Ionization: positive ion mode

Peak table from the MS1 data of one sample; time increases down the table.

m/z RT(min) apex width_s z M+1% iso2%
215.012 1.52 3.0e1 2 - - -
328.564 1.52 2.5e1 3 - - -
546.094 1.52 1.7e1 4 - - -
390.990 1.53 2.5e1 6 - - -
339.090 1.53 1.5e1 5 - - -
229.148 1.55 6.8e1 4 - - -
113.967 1.55 1.9e1 4 - - -
158.961 1.56 2.3e1 5 - - -
382.046 1.56 2.8e1 3 - - -
275.979 1.57 2.3e1 5 - - -
256.125 1.60 3.5e1 6 - - -
228.965 1.61 5.1e1 6 - - -
256.119 1.62 2.9e1 6 - - -
396.014 1.62 1.9e1 4 - - -
129.024 1.63 2.0e1 3 - - -
139.007 1.63 1.6e1 5 - - -
130.972 1.64 2.4e1 7 - - -
383.065 1.64 1.4e1 4 - - -
172.063 1.66 1.3e1 4 - - -
190.067 1.67 2.5e1 4 - - -
170.078 1.67 2.0e1 5 - - -
643.115 1.67 2.5e1 5 - - -
120.071 1.67 1.6e1 2 - - -
228.016 1.67 1.3e1 4 - - -
322.073 1.69 6.1e1 4 - - -
158.964 1.70 4.1e1 8 - - -
397.020 1.70 1.5e1 7 - - -
115.047 1.72 1.3e1 6 - - -
101.028 1.73 1.4e1 4 - - -
322.579 1.74 2.4e1 3 - - -
128.953 1.75 2.5e1 9 - - -
228.023 1.76 1.3e1 3 - - -
348.048 1.77 3.6e1 6 - - -
130.972 1.78 3.0e1 9 - - -
228.018 1.79 1.6e1 5 - - -
364.038 1.79 1.4e1 6 - - -
696.024 1.80 6.4e1 3 - - -
172.060 1.80 3.2e1 5 - - -
385.065 1.81 6.4e1 4 - - -
538.092 1.81 4.8e1 3 - - -
190.067 1.81 4.5e1 5 - - -
337.574 1.81 1.8e1 5 - - -
360.133 1.81 1.6e1 5 - - -
635.169 1.83 3.8e1 3 - - -
816.213 1.83 3.1e1 3 - - -
205.030 1.86 7.0e1 5 - - -
524.172 1.86 5.5e1 5 - - -
145.014 1.86 2.8e1 8 - - -
147.046 1.87 7.4e1 5 - - -
123.050 1.87 6.1e1 5 - - -
524.158 1.87 5.0e1 5 - - -
141.961 1.87 3.2e1 4 - - -
119.051 1.87 3.1e1 5 - - -
289.962 1.88 7.0e1 2 - - -
355.058 1.88 4.7e1 2 - - -
221.086 1.89 2.8e1 3 - - -
275.555 1.89 1.6e1 3 - - -
159.031 1.89 4.4e1 7 - - -
450.169 1.89 2.3e1 4 - - -
241.148 1.90 5.6e1 7 - - -
113.968 1.90 4.1e1 13 - - -
247.126 1.91 5.7e1 3 - - -
259.035 1.91 3.3e1 7 - - -
170.044 1.92 6.6e1 5 - - -
142.049 1.92 2.5e1 4 - - -
159.027 1.93 3.2e1 5 - - -
142.054 1.93 3.0e1 4 - - -
462.230 1.95 2.3e1 3 - - -
121.067 1.97 2.8e1 6 - - -
237.086 1.97 1.5e1 4 - - -
643.107 1.97 1.4e1 4 - - -
247.120 1.99 3.7e1 4 - - -
241.146 2.00 4.9e1 3 1 27 -
141.961 2.02 4.2e1 4 - - -
116.076 2.02 3.5e1 6 - - -
133.107 2.03 6.1e1 4 - - -
258.138 2.03 3.9e1 4 - - -
474.185 2.03 2.4e1 3 - - -
778.215 2.04 1.3e1 2 - - -
114.977 2.08 1.3e1 2 - - -
171.118 2.10 1.7e1 3 - - -
130.970 2.11 3.4e1 15 - - -
171.030 2.11 2.2e1 5 - - -
334.144 2.12 6.3e1 4 - - -
334.150 2.13 7.3e1 3 - - -
158.005 2.14 2.1e1 2 - - -
464.059 2.16 4.2e1 4 - - -
478.082 2.16 4.1e1 3 - - -
322.074 2.16 1.5e1 4 - - -
130.971 2.17 4.5e1 12 - - -
141.962 2.19 5.7e1 25 - - -
186.959 2.19 2.3e1 6 - - -
420.084 2.20 1.5e1 3 - - -
128.956 2.22 4.1e1 21 - - -
416.103 2.22 1.3e1 3 - - -
150.056 2.22 6.3e1 3 - - -
136.071 2.23 1.4e1 4 - - -
269.107 2.24 3.6e1 3 - - -
291.066 2.25 1.3e1 5 - - -
335.119 2.27 7.5e1 4 - - -
